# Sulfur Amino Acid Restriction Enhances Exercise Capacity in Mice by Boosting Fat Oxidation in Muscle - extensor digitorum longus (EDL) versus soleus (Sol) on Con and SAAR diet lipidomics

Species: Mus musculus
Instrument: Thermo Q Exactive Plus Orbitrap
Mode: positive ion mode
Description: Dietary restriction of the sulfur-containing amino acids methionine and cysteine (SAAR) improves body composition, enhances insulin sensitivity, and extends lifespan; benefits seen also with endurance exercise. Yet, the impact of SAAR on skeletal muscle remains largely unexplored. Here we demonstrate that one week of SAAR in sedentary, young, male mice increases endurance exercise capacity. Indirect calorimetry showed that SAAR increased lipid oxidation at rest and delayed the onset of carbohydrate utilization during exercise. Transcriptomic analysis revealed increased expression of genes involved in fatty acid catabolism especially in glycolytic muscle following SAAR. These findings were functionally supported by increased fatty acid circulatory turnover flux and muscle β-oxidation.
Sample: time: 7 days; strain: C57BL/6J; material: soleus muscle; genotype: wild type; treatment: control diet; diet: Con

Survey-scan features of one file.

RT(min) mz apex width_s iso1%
6.88 272.128 1.8e5 7 -
6.88 484.327 1.7e5 73 -
6.88 649.399 1.2e5 28 -
6.88 828.459 9.7e4 31 -
6.88 331.190 9.2e4 30 -
6.88 762.463 8.7e4 44 -
6.88 351.253 6.8e4 22 -
6.90 678.364 2.6e5 12 43
6.90 265.216 2.2e5 35 -
6.90 392.279 1.8e5 7 -
6.90 311.200 1.2e5 9 -
6.90 276.196 1.0e5 13 -
6.90 600.432 8.7e4 12 -
6.90 688.426 7.5e4 42 -
6.90 256.263 6.8e4 13 -
6.90 536.166 6.0e4 12 -
6.93 674.505 5.0e5 16 37
6.93 594.349 3.1e5 28 31
6.93 335.221 1.8e5 74 -
6.93 356.279 1.0e5 32 -
6.93 426.284 8.0e4 36 -
6.93 289.180 8.0e4 35 -
6.93 266.084 7.0e4 16 -
6.95 648.395 3.6e5 45 -
6.95 290.268 3.1e5 16 -
6.95 500.358 1.6e5 78 -
6.95 494.311 1.4e5 15 -
6.95 351.216 1.3e5 68 -
6.95 571.272 1.2e5 61 -
6.95 309.205 1.2e5 30 -
6.95 252.230 1.2e5 10 -
6.95 600.411 7.4e4 61 -
6.95 452.337 6.9e4 23 -
6.98 404.264 2.9e5 86 -
6.98 512.301 2.7e5 15 34
6.98 459.488 1.5e5 10 -
6.98 878.046 1.2e5 20 -
6.98 269.174 1.1e5 55 -
6.98 301.285 1.1e5 9 -
6.98 556.384 1.1e5 65 -
6.98 420.238 9.5e4 15 -
6.98 482.347 9.1e4 65 -
6.98 454.352 9.0e4 66 -
6.98 734.390 8.7e4 9 -
6.98 378.248 8.5e4 9 -
6.98 516.389 7.6e4 53 -
6.98 367.172 6.9e4 15 -
6.98 540.389 6.8e4 59 -
6.98 419.283 6.7e4 6 -
6.98 633.404 6.0e4 13 -
7.00 337.104 6.0e5 9 19
7.00 478.280 4.9e5 16 30
7.00 360.180 1.3e5 7 -
7.00 414.227 1.3e5 9 -
7.00 483.235 1.1e5 15 -
7.00 746.526 8.8e4 12 -
7.00 567.350 6.8e4 7 -
7.00 544.406 6.6e4 7 -
7.03 456.368 1.5e5 47 -
7.03 428.337 1.5e5 87 -
7.03 630.421 8.2e4 51 -
7.03 730.531 7.7e4 9 -
7.03 836.500 6.3e4 19 -
7.05 386.232 3.3e5 23 27
7.05 316.284 2.2e5 13 -
7.05 388.305 2.2e5 12 -
7.05 320.206 1.9e5 10 -
7.05 474.342 1.7e5 83 -
7.05 412.305 1.6e5 14 -
7.05 387.107 1.4e5 20 -
7.05 412.320 1.2e5 9 -
7.05 272.258 1.1e5 19 -
7.05 608.328 1.0e5 67 -
7.05 383.279 9.5e4 12 -
7.05 482.384 8.1e4 19 -
7.05 367.247 7.2e4 25 -
7.05 882.093 5.9e4 6 -
7.05 432.332 5.7e4 15 -
7.07 363.156 5.8e5 24 23
7.07 441.154 2.7e5 22 25
7.07 263.164 1.8e5 33 -
7.07 463.136 1.8e5 22 -
7.07 429.154 1.3e5 22 -
7.07 528.389 9.0e4 85 -
7.07 303.195 9.0e4 69 -
7.07 815.552 8.4e4 7 -
7.07 859.578 7.6e4 9 99
7.07 355.248 5.6e4 9 -
7.10 375.206 2.2e5 7 -
7.10 440.279 1.8e5 19 42
7.10 271.169 1.6e5 13 -
7.10 794.449 1.4e5 14 -
7.10 263.200 1.2e5 122 -
7.10 253.195 9.3e4 6 -
7.10 558.400 9.0e4 85 -
7.10 549.347 8.7e4 17 -
7.10 385.222 8.0e4 16 -
7.10 297.184 7.4e4 6 -
7.10 456.353 7.1e4 9 -
7.10 572.416 6.7e4 50 -
7.10 318.191 6.1e4 23 -
7.10 374.232 6.0e4 9 -
7.10 762.557 5.5e4 7 -
7.12 345.274 2.4e5 14 -
7.12 394.177 2.4e5 19 23
7.12 271.205 2.0e5 82 -
7.12 301.179 1.6e5 11 -
7.12 671.787 1.4e5 9 88
7.12 658.473 1.2e5 11 -
7.12 804.567 1.1e5 10 -
7.12 734.525 9.8e4 7 -
7.12 686.463 8.2e4 9 128
7.12 379.130 7.3e4 14 -
7.12 409.258 7.1e4 16 -
7.12 563.362 6.9e4 13 -
7.15 291.231 3.3e5 11 -
7.15 365.277 3.0e5 13 -
7.15 315.135 2.7e5 9 -
7.15 932.625 2.1e5 13 112
7.15 281.174 2.0e5 16 -
7.15 317.172 1.8e5 24 -
7.15 575.333 1.8e5 6 -
7.15 954.638 1.7e5 17 101
7.15 642.437 1.7e5 16 105
7.15 657.112 1.5e5 13 80
7.15 690.499 1.2e5 10 -
7.15 261.221 1.0e5 116 -
7.15 788.572 9.0e4 9 -
7.15 793.539 8.6e4 9 -
7.15 482.368 8.1e4 14 -
7.15 771.525 7.4e4 6 -
7.17 394.295 3.1e5 16 -
7.17 294.206 2.9e5 9 -
7.17 888.599 2.6e5 16 112
7.17 627.761 2.2e5 13 95
7.17 311.126 2.2e5 13 -
7.17 646.473 1.6e5 13 -
7.17 302.305 1.3e5 9 -
7.17 342.300 1.3e5 7 -
7.17 976.651 1.2e5 11 103
7.17 384.347 1.1e5 13 -
7.17 538.322 8.8e4 6 -
7.17 489.237 8.6e4 10 -
7.17 396.346 8.3e4 7 -
7.17 308.221 8.3e4 6 -
7.17 321.206 8.1e4 32 -
7.17 575.362 7.0e4 10 -
7.17 357.203 7.0e4 13 -
7.17 614.426 6.1e4 13 -
7.17 303.271 6.0e4 7 -
7.19 910.612 2.2e5 16 103
7.19 613.086 1.9e5 16 110
7.19 598.411 1.9e5 16 94
7.19 305.211 1.3e5 93 -
7.19 307.247 7.9e4 14 -
7.19 396.174 7.7e4 11 -
7.22 298.346 5.8e5 10 20
7.22 304.284 5.6e5 14 18
7.22 279.192 3.0e5 10 -
7.22 866.585 2.7e5 16 103
7.22 526.280 2.1e5 11 39
7.22 267.174 2.0e5 10 -
7.22 583.735 2.0e5 13 91
7.22 343.131 1.4e5 13 -
7.22 343.190 1.1e5 7 -
7.22 363.206 9.1e4 6 -
7.22 321.149 8.8e4 7 -
7.22 570.400 7.6e4 40 -
7.24 302.268 3.3e5 21 -
7.24 822.559 3.1e5 13 79
7.24 251.200 3.1e5 74 -
7.24 844.572 2.8e5 16 98
7.24 488.234 2.7e5 14 -
7.24 287.164 2.4e5 10 -
7.24 377.166 2.3e5 17 31
7.24 602.447 2.2e5 11 -
7.24 285.184 2.1e5 37 -
7.24 283.169 1.8e5 11 -
7.24 716.515 1.6e5 13 41
7.24 281.211 1.3e5 55 -
7.24 569.060 1.3e5 14 92
7.24 554.384 1.1e5 11 91
7.24 562.395 9.1e4 32 -
7.24 512.394 8.3e4 63 -
7.24 542.405 8.2e4 69 -
7.24 298.273 8.2e4 11 -
7.24 259.205 8.1e4 65 -
7.24 323.185 7.6e4 10 -
7.24 458.383 7.0e4 9 -
7.26 484.254 4.6e5 10 25
7.26 800.546 2.6e5 13 103
7.26 498.379 9.7e4 79 -
7.26 365.268 9.4e4 39 -
7.26 539.709 8.7e4 9 90
7.26 437.373 8.0e4 6 -
7.26 846.613 6.9e4 7 -
7.26 556.421 6.4e4 36 -
7.26 402.321 6.2e4 10 -
7.29 414.321 4.9e5 10 -
7.29 558.421 2.6e5 13 31
